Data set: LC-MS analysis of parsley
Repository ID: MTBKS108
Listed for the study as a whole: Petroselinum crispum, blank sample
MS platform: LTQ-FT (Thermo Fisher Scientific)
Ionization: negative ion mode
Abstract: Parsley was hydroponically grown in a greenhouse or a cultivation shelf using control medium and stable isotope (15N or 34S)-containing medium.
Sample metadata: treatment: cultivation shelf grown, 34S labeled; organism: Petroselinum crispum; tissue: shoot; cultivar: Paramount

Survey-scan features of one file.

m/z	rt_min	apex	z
967.430	13.44	7.1e4	-
748.650	13.44	6.8e4	-
560.326	13.44	6.1e4	-
614.180	13.44	5.9e4	-
562.076	13.44	5.9e4	-
1354.017	13.44	4.0e4	-
1105.500	13.44	3.9e4	-
966.131	13.44	3.6e4	-
517.349	13.44	3.6e4	-
517.969	13.44	3.4e4	-
450.507	13.44	3.4e4	-
1343.905	13.44	3.3e4	-
751.777	13.44	3.2e4	-
483.724	13.44	2.8e4	-
519.589	13.44	2.8e4	2
750.993	13.44	2.8e4	-
519.965	13.44	2.7e4	-
921.254	13.44	2.6e4	-
611.609	13.44	2.6e4	-
391.105	13.44	2.4e4	-
436.031	13.44	2.2e4	-
383.108	13.48	6.6e4	1
381.104	13.48	6.2e4	-
1124.129	13.48	6.2e4	-
993.212	13.48	5.3e4	-
677.026	13.48	5.3e4	-
675.755	13.48	4.9e4	-
690.943	13.48	3.8e4	-
519.715	13.48	3.8e4	2
783.188	13.48	3.3e4	-
629.102	13.48	3.0e4	-
518.342	13.48	2.6e4	-
963.544	13.48	2.2e4	-
533.158	13.51	8.6e4	-
586.084	13.51	4.1e4	-
671.970	13.51	3.7e4	-
383.105	13.51	3.0e4	-
518.591	13.51	2.4e4	-
480.174	13.51	2.2e4	-
605.158	13.54	6.5e4	-
297.083	13.54	5.1e4	-
552.747	13.54	3.7e4	-
179.055	13.57	4.7e4	-
614.170	13.57	4.4e4	-
503.162	13.57	4.3e4	-
723.220	13.60	5.1e4	1
1065.338	13.60	3.4e4	-
651.095	13.60	3.2e4	-
179.056	13.62	9.1e4	-
409.075	13.62	8.4e4	1
179.056	13.62	7.7e4	-
751.192	13.62	7.7e4	1
1093.309	13.62	4.7e4	1
373.135	13.62	4.0e4	-
981.212	13.62	2.8e4	-
863.290	13.62	2.4e4	-
637.219	13.65	2.3e4	-
404.105	13.68	5.1e4	-
441.072	13.68	4.9e4	-
329.073	13.68	2.4e4	-
677.155	13.68	2.3e4	-
269.051	13.68	2.3e4	-
729.230	13.71	1.2e5	1
341.109	13.71	1.1e5	-
491.162	13.71	6.4e4	1
617.134	13.71	5.2e4	-
547.152	13.71	3.6e4	-
431.104	13.71	3.1e4	-
385.135	13.71	2.8e4	-
669.105	13.71	2.3e4	-
383.083	13.74	9.5e4	-
893.299	13.78	1.1e5	1
742.067	13.78	4.7e4	-
267.072	13.78	4.1e4	-
1084.186	13.78	2.8e4	-
223.046	13.78	2.6e4	-
683.225	13.81	1.1e5	1
477.146	13.81	1.1e5	-
389.130	13.81	9.1e4	-
563.183	13.81	7.9e4	-
769.202	13.81	2.5e4	-
943.255	13.81	2.4e4	-
947.310	13.84	7.5e4	-
607.173	13.84	6.6e4	-
985.289	13.84	5.2e4	-
367.088	13.84	4.3e4	-
711.220	13.84	2.2e4	-
843.105	13.87	1.3e5	-
841.244	13.87	9.4e4	-
443.104	13.87	8.2e4	-
779.208	13.87	7.8e4	1
673.227	13.87	7.7e4	-
519.215	13.87	7.7e4	2
966.235	13.87	7.2e4	-
1225.374	13.87	6.8e4	-
690.935	13.87	6.4e4	-
614.169	13.87	6.2e4	-
499.060	13.87	6.0e4	-
520.717	13.87	5.6e4	2
846.078	13.87	5.5e4	1
684.139	13.87	5.0e4	-
610.573	13.87	5.0e4	-
552.754	13.87	4.8e4	-
649.182	13.87	4.8e4	-
1381.848	13.87	4.3e4	-
789.637	13.87	4.2e4	-
674.488	13.87	4.2e4	-
518.840	13.87	4.1e4	-
487.130	13.87	3.9e4	-
613.695	13.87	3.7e4	-
561.638	13.87	3.7e4	-
368.503	13.87	3.6e4	-
1107.861	13.87	3.5e4	-
518.094	13.87	3.2e4	-
483.723	13.87	3.1e4	-
518.342	13.87	3.0e4	-
325.151	13.87	3.0e4	-
562.515	13.87	2.9e4	-
840.153	13.87	2.8e4	-
960.973	13.87	2.7e4	-
345.470	13.87	2.7e4	-
480.815	13.87	2.5e4	-
367.051	13.87	2.4e4	-
481.244	13.87	2.4e4	-
564.132	13.87	2.4e4	-
450.789	13.87	2.4e4	-
559.891	13.87	2.4e4	-
449.382	13.87	2.2e4	-
517.721	13.89	1.2e5	-
175.025	13.89	1.2e5	-
952.252	13.89	1.1e5	-
1014.165	13.89	1.1e5	-
497.115	13.89	9.8e4	1
812.240	13.89	9.7e4	-
943.277	13.89	9.0e4	-
612.651	13.89	8.5e4	-
563.837	13.89	7.9e4	-
1120.629	13.89	7.1e4	-
737.234	13.89	6.6e4	1
1127.650	13.89	6.2e4	-
133.014	13.89	5.6e4	-
1122.375	13.89	5.2e4	-
483.074	13.89	4.9e4	-
560.763	13.89	4.9e4	-
615.795	13.89	4.7e4	-
520.466	13.89	4.6e4	2
1125.887	13.89	4.4e4	-
841.135	13.89	4.3e4	-
520.340	13.89	4.2e4	-
481.137	13.89	4.1e4	-
482.104	13.89	4.1e4	-
433.082	13.89	3.9e4	-
479.854	13.89	3.5e4	-
739.214	13.89	3.4e4	-
346.055	13.89	2.9e4	-
913.266	13.89	2.8e4	-
481.781	13.89	2.8e4	-
480.709	13.89	2.8e4	-
518.965	13.89	2.8e4	-
516.236	13.89	2.7e4	-
777.193	13.89	2.7e4	-
518.716	13.89	2.5e4	-
563.543	13.89	2.5e4	-
765.193	13.89	2.4e4	-
611.957	13.89	2.3e4	-
612.119	13.89	2.3e4	-
518.467	13.89	2.3e4	-
603.141	13.91	1.2e5	1
928.251	13.91	1.1e5	-
914.273	13.91	1.1e5	-
646.156	13.91	9.9e4	1
655.135	13.91	9.7e4	-
617.120	13.91	8.9e4	-
397.062	13.91	6.6e4	-
133.014	13.91	5.9e4	-
267.036	13.91	5.6e4	-
736.187	13.91	5.5e4	-
971.181	13.91	4.3e4	-
690.918	13.91	3.6e4	-
469.120	13.91	3.5e4	-
614.151	13.91	3.2e4	-
750.167	13.91	3.0e4	-
633.188	13.91	2.9e4	-
613.140	13.91	2.7e4	-
552.737	13.91	2.4e4	-
789.616	13.91	2.2e4	-
912.259	13.91	2.2e4	-
692.198	13.94	1.2e5	-
615.156	13.94	6.3e4	-
614.180	13.94	4.7e4	-
690.948	13.94	4.4e4	-
552.763	13.94	3.8e4	-
679.230	13.94	3.7e4	-
306.077	13.94	3.0e4	-
789.653	13.94	3.0e4	-
1105.501	13.94	2.9e4	-
345.478	13.94	2.7e4	-
655.107	13.94	2.2e4	-
650.188	13.98	7.9e4	1
637.219	13.98	3.8e4	-
767.246	13.98	2.8e4	-
429.125	13.98	2.5e4	-
721.203	13.98	2.4e4	-
725.234	14.01	8.3e4	-
698.091	14.01	2.2e4	-
731.128	14.04	2.2e4	-
347.002	14.08	3.4e4	-
689.118	14.08	2.7e4	-
304.992	14.12	4.7e4	-
364.088	14.12	4.5e4	-
530.172	14.12	2.4e4	1
759.123	14.19	3.1e4	1
374.997	14.25	7.9e4	1
512.099	14.29	4.5e4	1
337.041	14.29	3.5e4	1
621.034	14.29	2.5e4	-
649.029	14.32	1.0e5	1
686.985	14.32	4.9e4	1
1129.235	14.32	3.1e4	1
991.146	14.32	2.5e4	1
891.012	14.32	2.5e4	1
460.966	14.32	2.3e4	-
1029.102	14.36	4.3e4	1
887.251	14.40	2.9e4	1
573.167	14.44	7.1e4	1
825.074	14.44	2.6e4	-
717.113	14.48	2.5e4	-
445.120	14.51	3.3e4	-
487.130	14.51	2.3e4	-
515.125	14.59	7.4e4	1
517.141	14.59	4.8e4	-
304.992	14.59	4.2e4	1
503.162	14.62	1.1e5	1
645.188	14.62	3.2e4	1
253.093	14.69	3.9e4	-
362.997	14.69	3.6e4	1
801.074	14.73	2.3e4	1
837.214	14.80	3.6e4	1
534.139	14.87	5.6e4	1
993.101	14.87	2.8e4	-
407.005	14.95	4.0e4	1
880.967	14.95	3.7e4	-
613.029	15.03	9.9e4	1
383.046	15.03	7.5e4	1
435.958	15.03	3.7e4	1
191.018	15.03	2.2e4	-
628.993	15.07	7.3e4	1
627.985	15.09	4.1e4	-
877.209	15.19	2.8e4	-
423.000	15.19	2.7e4	-
652.982	15.19	2.2e4	-
254.096	15.31	4.0e4	1
254.096	15.42	4.3e4	1
362.997	15.56	4.9e4	-
387.114	15.56	4.7e4	-
304.991	15.91	4.2e4	-
476.133	16.07	3.8e4	-
304.991	16.14	4.7e4	-
253.093	16.30	9.3e4	-
309.046	16.38	2.7e4	-
309.046	16.65	2.6e4	1
685.182	16.89	2.2e4	1
253.093	16.93	6.6e4	1
517.141	17.62	6.1e4	-
351.057	17.83	2.8e4	1
253.093	18.07	7.1e4	-
661.182	18.20	5.2e4	1
253.093	18.32	6.8e4	-
533.172	18.61	3.8e4	-
341.109	18.61	2.6e4	1
253.093	18.74	5.9e4	-
253.093	19.34	4.7e4	1
549.167	19.52	2.8e4	1
385.135	19.96	3.8e4	1
605.193	20.08	1.2e5	1
337.077	20.08	1.1e5	-
346.056	20.08	5.1e4	-
662.101	20.08	3.9e4	-
928.252	20.08	3.0e4	1
538.082	20.11	9.1e4	1
811.199	20.11	7.1e4	1
797.220	20.11	6.8e4	1
529.105	20.11	3.9e4	1
854.128	20.15	1.0e5	-
395.046	20.15	6.3e4	1
407.046	20.15	5.4e4	-
498.103	20.15	3.8e4	-
619.136	20.15	3.8e4	1
633.115	20.15	2.3e4	-
383.047	20.18	5.2e4	1
627.985	20.18	2.7e4	-
499.130	20.18	2.6e4	1
421.002	20.22	9.6e4	1
435.958	20.22	2.9e4	1
533.136	20.22	2.5e4	1
295.103	20.26	3.7e4	1
253.093	20.37	6.6e4	1
283.103	20.44	5.9e4	1
253.093	20.48	6.2e4	-
661.183	20.48	3.9e4	1
387.114	20.56	8.5e4	1
469.156	20.68	3.9e4	1
613.140	20.72	3.7e4	1
253.093	20.82	7.6e4	-
544.225	20.89	3.8e4	1
254.096	21.01	6.0e4	-
514.178	21.01	3.1e4	1
336.130	21.12	4.8e4	1
561.201	21.12	3.2e4	1
647.235	21.12	2.5e4	1
468.172	21.15	1.1e5	1
340.133	21.15	5.2e4	1
313.114	21.15	3.0e4	-
962.256	21.15	2.3e4	-
843.105	21.15	2.2e4	-
254.096	21.18	8.5e4	1
727.230	21.18	5.4e4	-
387.093	21.18	2.5e4	1
595.188	21.21	2.5e4	1
531.193	21.24	2.9e4	1
375.106	21.35	2.7e4	-
402.125	21.38	2.9e4	-
473.151	21.42	8.9e4	1
471.172	21.42	5.1e4	1
469.096	21.42	4.4e4	-
415.146	21.42	2.3e4	-
254.096	21.53	2.3e4	-
487.167	21.98	7.5e4	1
253.093	22.98	8.7e4	1
487.167	23.02	7.1e4	1
369.140	23.06	2.4e4	1
253.093	23.46	7.9e4	-
517.177	23.67	1.2e5	1
369.140	23.67	1.2e5	1
785.292	23.67	4.7e4	1
503.162	23.67	4.2e4	1
503.198	23.71	4.4e4	1
455.140	24.13	2.4e4	1
485.151	24.22	2.3e4	1
685.182	24.39	8.5e4	1
253.093	24.39	6.6e4	-
645.188	24.47	5.3e4	1
297.119	24.71	4.6e4	1
538.108	24.75	2.9e4	1
415.146	24.78	7.1e4	1
387.093	24.78	2.9e4	1
473.187	24.81	8.4e4	1
605.230	24.81	3.2e4	-
501.183	24.84	6.0e4	1
469.096	24.84	5.5e4	1
487.167	24.84	4.4e4	1
1077.410	24.87	7.7e4	2
402.125	24.87	7.1e4	1
375.106	24.87	5.1e4	1
732.177	24.87	5.1e4	1
669.225	24.87	4.5e4	1
457.156	24.87	4.0e4	1
843.105	24.87	3.3e4	-
964.837	24.87	3.1e4	-
962.255	24.87	3.0e4	-
750.212	24.87	2.9e4	-
429.125	24.87	2.6e4	-
207.087	24.87	2.6e4	-
967.433	24.87	2.6e4	-
1120.624	24.87	2.5e4	-
1124.128	24.87	2.4e4	-
677.028	24.87	2.4e4	-
747.094	24.87	2.3e4	-
729.246	24.87	2.2e4	1
517.720	24.91	3.3e4	-
519.215	24.91	3.3e4	1
562.956	24.91	3.0e4	-
385.128	24.91	3.0e4	1
614.745	24.91	2.9e4	-
516.975	24.91	2.8e4	-
612.650	24.91	2.7e4	-
562.076	24.91	2.7e4	-
1247.480	24.91	2.7e4	2
385.141	24.91	2.6e4	1
207.088	24.91	2.4e4	-
572.146	24.91	2.2e4	1
487.203	24.91	2.2e4	-
539.102	24.94	2.3e4	-
649.256	24.97	3.1e4	1
635.240	25.08	7.8e4	1
295.103	25.08	6.9e4	-
253.093	25.08	5.9e4	-
421.135	25.08	4.6e4	1
547.188	25.26	2.9e4	1
693.245	25.50	4.4e4	-
591.214	25.62	3.6e4	1
253.093	25.66	5.7e4	1
405.140	25.70	3.5e4	1
297.119	25.74	4.5e4	1
553.177	25.74	2.3e4	1
562.119	25.74	2.3e4	1
309.119	25.90	4.1e4	-
429.161	25.94	2.8e4	1
385.135	25.98	7.5e4	1
339.130	25.98	4.2e4	1
